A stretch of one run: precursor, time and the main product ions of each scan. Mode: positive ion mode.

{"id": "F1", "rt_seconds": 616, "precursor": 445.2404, "ions": [[445.2392,100],[443.3341,21],[443.2968,19],[399.2388,14],[139.0614,6],[311.1881,5],[219.1320,5],[427.3547,5],[442.4150,4],[443.2352,4],[187.1401,4],[341.2045,4],[206.1105,4],[400.2458,3],[341.1886,3],[417.3788,3]]}

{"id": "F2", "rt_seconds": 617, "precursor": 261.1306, "ions": [[261.1304,100],[243.2130,6],[119.0871,4]]}

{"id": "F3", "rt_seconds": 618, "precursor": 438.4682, "ions": [[438.4690,100],[98.9839,68],[214.2142,23],[87.0472,13],[326.2904,9],[116.9936,9],[422.4262,8],[228.2317,8],[420.3802,8],[116.9660,7],[170.0920,7],[355.1865,7],[96.0995,6],[436.4621,6]]}

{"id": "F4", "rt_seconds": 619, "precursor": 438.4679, "ions": [[98.9836,100],[438.4685,86],[227.2038,15],[116.9978,13],[435.3556,8],[201.1982,7],[424.3002,7],[284.2907,6],[436.3953,6],[87.0469,5],[195.1739,5],[421.4695,5],[173.0254,5],[347.1678,5],[436.4534,5]]}

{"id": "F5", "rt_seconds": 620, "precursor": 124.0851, "ions": [[124.0880,100],[123.9638,20],[124.0402,11],[123.0835,4]]}

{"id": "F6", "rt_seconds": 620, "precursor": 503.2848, "ions": [[503.2835,100],[501.3472,15],[457.2826,14],[419.1967,6],[483.4634,6],[444.3089,5],[500.5152,5],[291.2300,5],[241.0993,4],[460.8307,4],[487.2637,4]]}

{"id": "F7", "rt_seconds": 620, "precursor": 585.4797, "ions": [[585.4857,100],[522.5214,43],[523.5284,18],[582.5441,18],[583.3827,14],[564.5443,14],[252.2661,11],[270.2765,11],[582.4606,10],[583.3252,10],[582.8660,9],[508.5157,9],[582.8958,8],[177.1131,8],[304.2303,7],[524.5273,7],[284.3060,7],[520.5972,7],[583.4478,7],[578.8289,6],[582.2849,6],[526.5232,6],[189.0866,6],[162.0507,5],[582.4252,5],[582.3522,5],[124.0815,5],[241.2648,5],[95.0814,4],[268.7473,4],[449.3332,4],[451.1570,4],[565.5225,4],[161.1290,4],[583.5565,4],[235.2412,4]]}

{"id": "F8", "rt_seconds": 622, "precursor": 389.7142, "ions": [[387.2008,100],[388.1981,20],[178.0460,10],[387.0414,8],[145.0124,8],[226.0466,7],[149.0271,7],[387.2697,7],[387.3634,6],[117.0878,6],[372.3488,6],[283.1452,5],[140.1134,5]]}

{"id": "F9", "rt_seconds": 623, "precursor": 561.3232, "ions": [[561.3242,100],[559.3856,62],[263.2348,30],[559.5209,17],[281.2476,13],[264.2431,11],[245.2281,10],[151.1494,9],[225.1919,8],[124.0889,7],[540.2952,6],[87.0490,6],[186.1666,6],[414.9393,6],[473.2738,6],[147.1210,5],[513.3481,5],[513.3959,5],[153.1269,5],[165.1097,5],[153.1655,5],[263.1844,5],[123.1172,5],[125.0731,5],[183.0687,5],[300.2895,5],[324.2745,5],[393.3523,5],[558.9192,5],[559.2662,5],[212.1734,4],[255.1520,4],[355.2481,4],[161.1318,4],[548.5514,4],[175.1441,4]]}

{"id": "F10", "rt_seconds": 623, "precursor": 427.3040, "ions": [[427.3047,100],[425.1939,10],[206.1129,8],[411.3785,7],[399.2139,6],[408.7090,6],[407.2807,5],[384.2840,5],[387.0394,5],[85.0979,5],[246.1606,5],[396.3575,5],[171.1358,5],[166.0806,4],[425.2834,4],[161.0609,4],[425.3639,4]]}

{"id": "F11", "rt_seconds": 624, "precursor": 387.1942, "ions": [[387.1969,100],[341.1931,43],[385.2583,30],[385.2300,18],[385.2945,16],[294.3203,11],[264.0286,9],[173.0954,8],[385.3811,7],[112.1232,6],[151.1136,6],[170.9810,5]]}

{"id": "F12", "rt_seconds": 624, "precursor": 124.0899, "ions": [[124.0865,100],[107.0596,3]]}

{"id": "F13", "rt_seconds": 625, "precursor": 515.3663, "ions": [[513.3771,100],[376.7702,67],[509.8667,53],[256.2661,45],[453.2315,45],[299.0600,43],[80.0450,41],[163.0775,41],[285.1141,41],[512.4902,41],[186.1345,39],[320.7982,39],[333.2257,39],[429.2246,39],[220.1355,33],[221.1380,31]]}

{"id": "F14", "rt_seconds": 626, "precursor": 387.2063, "ions": [[385.2517,100],[385.2964,76],[341.1926,44],[385.2107,29],[149.1359,25],[368.3176,25],[371.2281,19],[312.3282,17],[91.0570,16],[161.9930,15],[340.2224,14]]}

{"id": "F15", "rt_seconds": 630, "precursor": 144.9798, "ions": [[121.9664,100],[144.9823,27],[131.9608,12],[122.9731,3]]}

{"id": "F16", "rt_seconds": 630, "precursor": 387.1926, "ions": [[385.2547,100],[283.1480,98],[385.2237,86],[341.1760,82],[269.2475,50],[377.0159,46],[87.0446,43],[150.0946,34],[341.9747,34],[342.1974,34],[385.3633,34]]}

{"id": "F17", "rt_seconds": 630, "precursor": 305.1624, "ions": [[305.1582,100],[80.0483,15],[178.0431,10],[149.1149,9],[303.1903,8],[303.3113,8]]}

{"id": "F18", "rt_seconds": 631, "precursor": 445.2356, "ions": [[399.2357,100],[443.3388,96],[443.3004,83],[400.2434,53],[109.1018,40],[442.3800,36],[139.1087,35],[443.2412,35],[363.3813,33],[427.3858,28],[377.2173,27],[119.0885,24],[389.7657,24],[442.2447,22]]}

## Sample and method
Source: Homo sapiens
Instrument: maXis
Study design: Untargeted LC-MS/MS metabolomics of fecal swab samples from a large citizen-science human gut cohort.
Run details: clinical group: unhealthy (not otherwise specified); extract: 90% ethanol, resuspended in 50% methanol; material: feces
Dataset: AmericanGut3K dataset
